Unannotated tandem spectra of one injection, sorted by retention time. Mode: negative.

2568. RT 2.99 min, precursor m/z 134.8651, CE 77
# m/z,I(rel)
92.0258,130
99.9259,61
114.1427,33
134.8658,999

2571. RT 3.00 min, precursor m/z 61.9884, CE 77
# m/z,I(rel)
45.9936,61
61.9885,999

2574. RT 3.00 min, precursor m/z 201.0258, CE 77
# m/z,I(rel)
59.0140,999
59.0906,92
96.1077,97
191.8700,101
201.0253,112

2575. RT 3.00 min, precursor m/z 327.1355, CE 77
# m/z,I(rel)
52.0024,722
160.1141,699
229.1572,974
327.1376,999

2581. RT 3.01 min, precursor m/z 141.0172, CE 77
# m/z,I(rel)
59.0140,999

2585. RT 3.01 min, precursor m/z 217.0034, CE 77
# m/z,I(rel)
59.0140,999
142.0890,185
174.9936,275
217.0042,236

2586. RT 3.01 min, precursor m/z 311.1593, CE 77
# m/z,I(rel)
79.9578,253
87.0048,121
183.0127,211
185.1664,268
229.1568,999
274.8809,231

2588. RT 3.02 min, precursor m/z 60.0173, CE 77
# m/z,I(rel)
59.9856,6
60.0173,999

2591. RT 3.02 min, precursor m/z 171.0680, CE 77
# m/z,I(rel)
66.9889,999

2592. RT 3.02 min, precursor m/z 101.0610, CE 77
# m/z,I(rel)
45.9090,140
101.0609,999

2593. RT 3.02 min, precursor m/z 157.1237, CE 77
# m/z,I(rel)
59.0139,999
157.1241,612

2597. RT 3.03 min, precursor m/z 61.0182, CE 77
# m/z,I(rel)
61.0182,999

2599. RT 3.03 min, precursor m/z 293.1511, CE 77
# m/z,I(rel)
71.0142,60
192.1160,60
220.1470,494
221.1550,999
236.1057,622
274.8811,77
293.1520,85

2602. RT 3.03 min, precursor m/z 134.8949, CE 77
# m/z,I(rel)
87.0757,58
92.0254,79
99.9263,73
134.8949,999

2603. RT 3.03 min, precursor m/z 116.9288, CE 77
# m/z,I(rel)
71.0505,163
99.9259,321
116.9289,999

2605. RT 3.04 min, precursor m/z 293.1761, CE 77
# m/z,I(rel)
71.0141,57
130.0878,43
192.1158,44
193.1600,59
220.1473,491
221.1550,999
221.1824,40
236.1059,642
274.8817,102

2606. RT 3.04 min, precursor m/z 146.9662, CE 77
# m/z,I(rel)
61.9885,999

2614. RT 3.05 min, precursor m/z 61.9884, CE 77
# m/z,I(rel)
45.9935,65
61.9885,999

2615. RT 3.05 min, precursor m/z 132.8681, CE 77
# m/z,I(rel)
43.9937,32
74.0963,34
127.8881,31
132.8682,999

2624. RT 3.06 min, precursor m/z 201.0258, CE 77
# m/z,I(rel)
59.0140,999
69.8785,74
79.0570,70
79.0952,77

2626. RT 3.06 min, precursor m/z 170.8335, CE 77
# m/z,I(rel)
43.4801,999
58.4929,764
61.6901,762
67.4072,836
96.3565,877
99.2701,841
162.5218,845

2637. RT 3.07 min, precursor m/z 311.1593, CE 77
# m/z,I(rel)
79.9574,645
183.0135,401
185.1655,381
197.0504,230
218.7632,231
229.1563,999

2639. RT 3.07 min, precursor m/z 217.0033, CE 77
# m/z,I(rel)
49.2247,137
59.0139,999
72.8512,142
117.8091,161
174.9924,210

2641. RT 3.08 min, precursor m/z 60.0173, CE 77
# m/z,I(rel)
60.0173,999

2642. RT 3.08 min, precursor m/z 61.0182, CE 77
# m/z,I(rel)
61.0182,999

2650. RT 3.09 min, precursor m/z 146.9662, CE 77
# m/z,I(rel)
61.9885,999

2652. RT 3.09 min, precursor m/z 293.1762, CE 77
# m/z,I(rel)
71.0138,50
130.0877,55
192.1168,47
193.1588,44
220.1472,406
221.1550,999
236.1058,574
274.8820,49

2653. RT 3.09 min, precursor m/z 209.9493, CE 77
# m/z,I(rel)
61.9885,999
209.9491,155

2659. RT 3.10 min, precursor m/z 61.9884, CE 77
# m/z,I(rel)
45.9935,63
61.9885,999

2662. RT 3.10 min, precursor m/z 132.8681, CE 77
# m/z,I(rel)
56.7831,35
65.6310,29
67.1709,34
72.1177,32
103.8536,30
132.8682,999

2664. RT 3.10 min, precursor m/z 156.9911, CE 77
# m/z,I(rel)
59.0140,999
76.9536,108

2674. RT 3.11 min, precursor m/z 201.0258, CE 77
# m/z,I(rel)
59.0141,999
105.5109,90
112.0328,106
132.8372,101

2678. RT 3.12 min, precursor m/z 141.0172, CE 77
# m/z,I(rel)
59.0140,999

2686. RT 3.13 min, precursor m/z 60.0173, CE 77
# m/z,I(rel)
60.0173,999

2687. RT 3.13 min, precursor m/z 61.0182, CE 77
# m/z,I(rel)
61.0182,999

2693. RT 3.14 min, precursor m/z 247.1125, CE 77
# m/z,I(rel)
54.2002,709
73.8176,782
123.4920,698
148.8876,999
155.5874,743
247.1131,791

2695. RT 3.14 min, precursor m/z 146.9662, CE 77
# m/z,I(rel)
61.9885,999

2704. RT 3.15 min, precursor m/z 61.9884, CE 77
# m/z,I(rel)
45.9936,67
61.9885,999

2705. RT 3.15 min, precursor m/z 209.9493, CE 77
# m/z,I(rel)
61.9885,999
209.9498,138

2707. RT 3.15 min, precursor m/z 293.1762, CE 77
# m/z,I(rel)
71.0140,45
129.1041,47
192.1156,48
220.1469,477
221.1548,999
236.1058,532
274.8815,45

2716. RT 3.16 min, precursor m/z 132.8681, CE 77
# m/z,I(rel)
47.9344,28
48.9194,32
65.0146,76
132.8681,999

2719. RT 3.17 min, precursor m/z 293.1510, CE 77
# m/z,I(rel)
71.0140,65
96.9605,41
130.0881,102
192.1169,90
220.1474,559
221.1550,999
236.1057,570
274.8814,49
293.1506,80

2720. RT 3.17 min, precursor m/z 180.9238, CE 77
# m/z,I(rel)
48.1889,236
59.5702,246
61.0949,211
83.0252,999
86.4507,243
145.7278,244
171.3523,241

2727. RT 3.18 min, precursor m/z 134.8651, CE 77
# m/z,I(rel)
99.9262,39
134.8658,999

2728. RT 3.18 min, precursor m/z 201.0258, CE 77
# m/z,I(rel)
50.7222,119
51.6440,125
55.7348,137
59.0139,999
60.3099,150
169.1014,127
196.8208,119

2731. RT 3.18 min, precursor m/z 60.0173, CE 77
# m/z,I(rel)
60.0173,999

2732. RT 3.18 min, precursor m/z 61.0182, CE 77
# m/z,I(rel)
61.0182,999

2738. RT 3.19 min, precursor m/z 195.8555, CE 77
# m/z,I(rel)
61.9884,999
89.8881,206
116.8805,196
191.8078,165

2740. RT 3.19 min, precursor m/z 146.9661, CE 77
# m/z,I(rel)
45.9935,42
61.9885,999

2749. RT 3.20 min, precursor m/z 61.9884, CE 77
# m/z,I(rel)
45.9935,62
61.9885,999

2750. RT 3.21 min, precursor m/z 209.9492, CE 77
# m/z,I(rel)
61.9885,999
209.9494,147

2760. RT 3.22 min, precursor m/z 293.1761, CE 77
# m/z,I(rel)
71.0141,67
129.1038,59
130.0877,82
192.1158,66
220.1469,478
221.1549,999
236.0755,41
236.1055,719
274.8799,52

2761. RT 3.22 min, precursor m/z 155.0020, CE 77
# m/z,I(rel)
137.1235,999

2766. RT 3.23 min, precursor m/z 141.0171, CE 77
# m/z,I(rel)
59.0139,999

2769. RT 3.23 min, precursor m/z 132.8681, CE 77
# m/z,I(rel)
50.3906,28
95.4545,28
101.5408,27
115.9907,30
132.8682,999

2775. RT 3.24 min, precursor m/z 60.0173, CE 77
# m/z,I(rel)
60.0173,999

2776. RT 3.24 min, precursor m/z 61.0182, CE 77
# m/z,I(rel)
61.0182,999

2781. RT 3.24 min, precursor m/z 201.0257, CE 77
# m/z,I(rel)
59.0139,999
65.4451,120
65.6951,116
90.2361,114
92.2551,112
114.2931,110

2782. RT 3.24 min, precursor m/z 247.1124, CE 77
# m/z,I(rel)
53.5171,876
63.5898,999

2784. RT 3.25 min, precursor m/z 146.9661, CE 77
# m/z,I(rel)
61.9885,999

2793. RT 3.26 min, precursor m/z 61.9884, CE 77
# m/z,I(rel)
45.9935,61
61.9885,999

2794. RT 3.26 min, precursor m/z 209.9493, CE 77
# m/z,I(rel)
50.9074,71
61.9885,999
74.9859,64
209.9497,109

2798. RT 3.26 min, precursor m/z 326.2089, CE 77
# m/z,I(rel)
61.9885,403
77.9957,388
114.0567,525
116.0717,460
130.0875,999
326.2129,506

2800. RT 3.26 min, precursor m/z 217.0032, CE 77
# m/z,I(rel)
59.0141,999
88.6545,161
112.9266,174

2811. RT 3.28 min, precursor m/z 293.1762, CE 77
# m/z,I(rel)
71.0139,59
107.0504,56
129.1037,75
130.0880,104
192.1164,71
193.1595,47
218.0974,42
220.1472,593
221.1551,999
236.1058,559
274.8809,67

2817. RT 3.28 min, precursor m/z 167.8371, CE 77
# m/z,I(rel)
48.9485,224
95.0302,260
132.8679,999
167.8369,301

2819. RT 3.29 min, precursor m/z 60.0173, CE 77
# m/z,I(rel)
59.0140,5
60.0173,999

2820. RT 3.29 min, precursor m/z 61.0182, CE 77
# m/z,I(rel)
61.0182,999

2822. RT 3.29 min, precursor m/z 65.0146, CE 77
# m/z,I(rel)
65.0147,999

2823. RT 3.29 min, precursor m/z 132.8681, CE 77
# m/z,I(rel)
41.0146,38
65.0147,86
87.8890,28
92.0252,30
132.8682,999

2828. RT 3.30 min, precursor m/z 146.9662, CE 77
# m/z,I(rel)
45.9936,52
61.9885,999

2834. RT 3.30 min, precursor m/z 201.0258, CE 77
# m/z,I(rel)
59.0139,999
105.3402,107
112.8910,98
125.4071,120

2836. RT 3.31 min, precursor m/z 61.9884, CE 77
# m/z,I(rel)
45.9935,67
61.9885,999

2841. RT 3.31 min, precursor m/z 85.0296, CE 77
# m/z,I(rel)
58.3458,342
85.0300,999

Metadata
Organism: Escherichia coli
Instrument: Thermo Orbitrap Exploris 240
This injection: strain: clinical isolate; time: 4 h; dose: 4x MIC; material: bacterial cell pellet
Dataset: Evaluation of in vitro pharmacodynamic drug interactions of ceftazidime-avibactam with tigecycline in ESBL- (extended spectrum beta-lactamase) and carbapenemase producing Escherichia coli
